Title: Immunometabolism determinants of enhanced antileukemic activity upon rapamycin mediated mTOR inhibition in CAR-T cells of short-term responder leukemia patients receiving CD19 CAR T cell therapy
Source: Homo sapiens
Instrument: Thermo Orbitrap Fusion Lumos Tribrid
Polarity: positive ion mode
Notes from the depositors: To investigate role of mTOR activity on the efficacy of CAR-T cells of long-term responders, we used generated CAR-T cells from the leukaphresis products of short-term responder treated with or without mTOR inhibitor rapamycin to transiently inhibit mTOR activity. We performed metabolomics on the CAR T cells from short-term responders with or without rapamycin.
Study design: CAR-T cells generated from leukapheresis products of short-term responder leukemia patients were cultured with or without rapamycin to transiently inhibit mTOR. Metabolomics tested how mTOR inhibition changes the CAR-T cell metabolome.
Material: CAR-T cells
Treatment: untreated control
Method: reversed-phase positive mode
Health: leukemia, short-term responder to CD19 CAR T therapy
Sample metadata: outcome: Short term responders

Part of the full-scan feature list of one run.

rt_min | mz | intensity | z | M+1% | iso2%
14.98 | 522.2911 | 4.9e5 | - | - | -
14.98 | 430.2801 | 4.9e5 | - | - | -
14.98 | 797.5496 | 4.5e5 | - | - | -
14.98 | 351.2526 | 4.4e5 | - | - | -
14.98 | 444.2956 | 4.3e5 | - | - | -
14.98 | 402.2850 | 4.1e5 | - | - | -
14.99 | 367.2842 | 6.2e5 | - | - | -
14.99 | 552.3372 | 5.6e5 | - | - | -
14.99 | 493.3512 | 5.3e5 | - | - | -
14.99 | 371.1680 | 4.9e5 | - | - | -
14.99 | 481.2794 | 4.9e5 | - | - | -
14.99 | 529.2621 | 4.8e5 | - | - | -
14.99 | 421.3306 | 4.5e5 | - | - | -
14.99 | 379.1727 | 3.8e5 | - | - | -
15.00 | 153.0547 | 5.9e5 | - | - | -
15.00 | 499.2889 | 5.5e5 | - | - | -
15.00 | 330.1610 | 4.9e5 | - | - | -
15.01 | 171.1492 | 4.5e5 | - | - | -
15.02 | 757.5574 | 1.2e6 | - | - | -
15.02 | 467.3012 | 7.1e5 | - | - | -
15.02 | 395.3156 | 7.0e5 | - | - | -
15.02 | 346.1859 | 6.5e5 | - | - | -
15.02 | 445.2413 | 5.4e5 | - | - | -
15.02 | 313.2011 | 5.0e5 | - | - | -
15.02 | 355.2847 | 5.0e5 | - | - | -
15.02 | 524.3066 | 4.6e5 | - | - | -
15.03 | 650.4057 | 7.0e5 | - | - | -
15.03 | 442.3893 | 6.7e5 | - | - | -
15.03 | 185.1173 | 4.8e5 | - | - | -
15.03 | 321.2423 | 3.3e5 | - | - | -
15.04 | 397.3313 | 1.8e6 | - | - | -
15.04 | 221.1174 | 8.4e5 | - | - | -
15.04 | 191.1067 | 6.8e5 | - | - | -
15.04 | 413.2156 | 5.9e5 | - | - | -
15.04 | 429.3190 | 5.9e5 | - | - | -
15.04 | 258.1700 | 5.6e5 | - | - | -
15.04 | 371.2054 | 5.2e5 | - | - | -
15.04 | 495.2577 | 4.5e5 | - | - | -
15.04 | 811.6049 | 4.4e5 | - | - | -
15.04 | 437.3627 | 4.4e5 | - | - | -
15.04 | 532.3120 | 4.2e5 | - | - | -
15.04 | 403.2321 | 3.7e5 | - | - | -
15.05 | 414.3581 | 9.8e5 | - | - | -
15.05 | 514.4104 | 7.5e5 | - | - | -
15.05 | 419.3145 | 7.1e5 | - | - | -
15.05 | 323.2946 | 6.4e5 | - | - | -
15.05 | 363.3105 | 6.0e5 | - | - | -
15.05 | 455.2652 | 5.2e5 | - | - | -
15.05 | 437.2150 | 4.9e5 | - | - | -
15.05 | 474.2695 | 4.5e5 | - | - | -
15.05 | 154.0863 | 3.9e5 | - | - | -
15.05 | 395.2434 | 3.4e5 | - | - | -
15.06 | 502.3165 | 1.7e6 | 1 | 37 | -
15.06 | 342.3000 | 4.4e5 | - | - | -
15.06 | 207.0176 | 4.1e5 | - | - | -
15.06 | 474.3063 | 3.9e5 | - | - | -
15.07 | 239.1490 | 6.2e5 | - | - | -
15.07 | 654.3322 | 5.5e5 | - | - | -
15.07 | 279.1954 | 4.3e5 | - | - | -
15.07 | 155.0703 | 4.2e5 | - | - | -
15.08 | 550.3226 | 5.7e5 | - | - | -
15.08 | 405.3363 | 5.3e5 | - | - | -
15.08 | 301.1647 | 5.2e5 | - | - | -
15.08 | 551.3266 | 4.9e5 | - | - | -
15.08 | 353.3048 | 4.6e5 | - | - | -
15.08 | 335.2216 | 4.6e5 | - | - | -
15.08 | 488.3950 | 4.3e5 | - | - | -
15.08 | 145.1012 | 4.0e5 | - | - | -
15.08 | 428.3371 | 7.8e5 | - | - | -
15.08 | 262.1650 | 7.1e5 | - | - | -
15.08 | 299.1856 | 6.6e5 | - | - | -
15.08 | 453.3579 | 5.3e5 | - | - | -
15.08 | 446.2387 | 4.8e5 | - | - | -
15.08 | 285.1324 | 4.8e5 | - | - | -
15.09 | 105.9536 | 8.2e5 | - | - | -
15.09 | 528.4262 | 6.0e5 | - | - | -
15.09 | 416.3371 | 4.8e5 | - | - | -
15.09 | 411.2382 | 4.6e5 | - | - | -
15.09 | 319.1940 | 4.1e5 | - | - | -
15.09 | 444.3320 | 3.4e5 | - | - | -
15.10 | 251.0468 | 9.1e5 | - | - | -
15.10 | 409.3316 | 7.8e5 | - | - | -
15.10 | 365.3050 | 6.4e5 | - | - | -
15.10 | 823.5665 | 5.2e5 | - | - | -
15.10 | 279.0934 | 4.7e5 | - | - | -
15.10 | 107.0855 | 3.8e5 | - | - | -
15.11 | 649.4016 | 1.3e6 | - | - | -
15.11 | 400.3422 | 6.7e5 | - | - | -
15.11 | 496.3115 | 4.8e5 | - | - | -
15.11 | 734.5692 | 4.6e5 | - | - | -
15.12 | 267.1214 | 5.7e5 | - | - | -
15.12 | 566.3168 | 3.5e5 | - | - | -
15.13 | 423.3472 | 8.5e5 | - | - | -
15.13 | 440.3737 | 8.5e5 | - | - | -
15.13 | 242.2480 | 6.9e5 | - | - | -
15.13 | 391.3202 | 6.5e5 | - | - | -
15.13 | 407.2796 | 5.0e5 | - | - | -
15.13 | 464.2489 | 4.8e5 | - | - | -
15.13 | 420.2231 | 4.7e5 | - | - | -
15.13 | 465.3563 | 4.6e5 | - | - | -
15.13 | 477.3564 | 4.4e5 | - | - | -
15.13 | 372.3106 | 4.4e5 | - | - | -
15.14 | 333.3153 | 7.2e5 | - | - | -
15.14 | 776.2322 | 6.1e5 | - | - | -
15.14 | 407.2431 | 5.9e5 | - | - | -
15.14 | 194.1175 | 5.7e5 | - | - | -
15.14 | 468.2809 | 5.0e5 | - | - | -
15.15 | 336.3263 | 1.0e6 | - | - | -
15.15 | 357.1522 | 6.1e5 | - | - | -
15.15 | 327.2167 | 5.4e5 | - | - | -
15.15 | 490.2647 | 3.8e5 | - | - | -
15.16 | 351.3258 | 1.2e6 | - | - | -
15.16 | 309.2791 | 7.0e5 | - | - | -
15.16 | 454.3891 | 5.8e5 | - | - | -
15.16 | 158.1539 | 5.3e5 | - | - | -
15.16 | 287.1488 | 5.0e5 | - | - | -
15.16 | 393.2299 | 4.9e5 | - | - | -
15.16 | 265.2164 | 4.8e5 | - | - | -
15.16 | 362.2539 | 4.5e5 | - | - | -
15.16 | 153.1274 | 3.7e5 | - | - | -
15.17 | 485.1127 | 1.1e6 | - | - | -
15.17 | 513.2671 | 7.8e5 | - | - | -
15.17 | 544.4208 | 5.4e5 | - | - | -
15.17 | 339.2167 | 5.3e5 | - | - | -
15.17 | 450.3065 | 5.3e5 | - | - | -
15.17 | 525.3053 | 4.3e5 | - | - | -
15.17 | 438.3795 | 4.2e5 | - | - | -
15.18 | 167.0554 | 1.4e6 | - | - | -
15.18 | 225.0432 | 6.3e5 | - | - | -
15.18 | 349.2002 | 5.6e5 | - | - | -
15.18 | 482.2602 | 4.5e5 | - | - | -
15.19 | 224.0634 | 1.3e6 | - | - | -
15.19 | 225.0608 | 1.1e6 | - | - | -
15.19 | 319.2845 | 1.1e6 | - | - | -
15.19 | 796.5466 | 8.9e5 | - | - | -
15.19 | 549.4154 | 7.8e5 | - | - | -
15.19 | 363.3105 | 6.6e5 | - | - | -
15.19 | 366.2122 | 5.0e5 | - | - | -
15.19 | 444.2958 | 4.8e5 | - | - | -
15.19 | 363.3257 | 4.7e5 | - | - | -
15.19 | 386.2538 | 4.6e5 | - | - | -
15.20 | 402.3580 | 8.5e5 | - | - | -
15.20 | 180.1020 | 5.7e5 | - | - | -
15.20 | 407.3521 | 5.5e5 | - | - | -
15.20 | 777.2330 | 4.6e5 | - | - | -
15.20 | 533.3817 | 3.8e5 | - | - | -
15.21 | 149.6116 | 1.4e6 | - | - | -
15.21 | 336.3110 | 1.1e6 | - | - | -
15.21 | 337.2022 | 7.2e5 | - | - | -
15.21 | 437.3628 | 6.5e5 | - | - | -
15.21 | 534.3274 | 6.3e5 | - | - | -
15.21 | 421.2619 | 6.2e5 | - | - | -
15.21 | 169.1223 | 6.1e5 | - | - | -
15.21 | 529.2621 | 5.7e5 | - | - | -
15.21 | 439.2706 | 5.3e5 | - | - | -
15.21 | 423.2758 | 5.1e5 | - | - | -
15.21 | 407.3147 | 5.1e5 | - | - | -
15.21 | 167.0703 | 4.6e5 | - | - | -
15.21 | 276.1807 | 4.1e5 | - | - | -
15.22 | 307.1906 | 7.5e5 | - | - | -
15.22 | 423.1995 | 5.8e5 | - | - | -
15.22 | 430.2441 | 5.4e5 | - | - | -
15.22 | 429.2100 | 4.6e5 | - | - | -
15.23 | 481.2797 | 4.3e5 | - | - | -
15.23 | 549.5242 | 4.2e5 | - | - | -
15.24 | 667.1769 | 1.1e6 | - | - | -
15.24 | 668.1775 | 8.9e5 | 1 | 61 | -
15.24 | 293.1370 | 3.8e5 | - | - | -
15.25 | 384.3474 | 2.0e6 | - | - | -
15.25 | 352.3210 | 1.4e6 | - | - | -
15.25 | 166.0862 | 5.1e5 | - | - | -
15.25 | 271.1906 | 4.9e5 | - | - | -
15.25 | 171.1493 | 4.7e5 | - | - | -
15.25 | 374.2906 | 4.4e5 | - | - | -
15.26 | 685.4357 | 1.8e6 | - | - | -
15.26 | 746.5630 | 1.7e6 | 1 | 37 | -
15.26 | 608.3944 | 1.3e6 | - | - | -
15.26 | 367.3206 | 1.1e6 | - | - | -
15.26 | 349.3101 | 1.1e6 | - | - | -
15.26 | 651.1459 | 9.9e5 | - | - | -
15.26 | 790.5888 | 8.5e5 | - | - | -
15.26 | 707.1698 | 8.2e5 | - | - | -
15.26 | 412.3787 | 6.4e5 | - | - | -
15.26 | 382.3679 | 6.4e5 | - | - | -
15.26 | 481.2415 | 5.1e5 | - | - | -
15.26 | 359.0284 | 4.8e5 | - | - | -
15.27 | 773.5533 | 5.2e5 | - | - | -
15.27 | 733.2446 | 4.9e5 | - | - | -
15.28 | 674.4625 | 1.2e6 | - | - | -
15.28 | 286.1651 | 6.6e5 | - | - | -
15.28 | 506.3323 | 6.3e5 | - | - | -
15.28 | 405.2658 | 6.3e5 | - | - | -
15.28 | 510.2910 | 5.8e5 | - | - | -
15.28 | 825.5830 | 5.1e5 | - | - | -
15.29 | 710.5184 | 2.1e6 | - | - | -
15.29 | 801.5830 | 1.5e6 | - | - | -
15.29 | 456.4051 | 8.9e5 | - | - | -
15.29 | 406.2803 | 7.5e5 | - | - | -
15.29 | 484.4001 | 7.0e5 | - | - | -
15.29 | 531.2771 | 6.7e5 | - | - | -
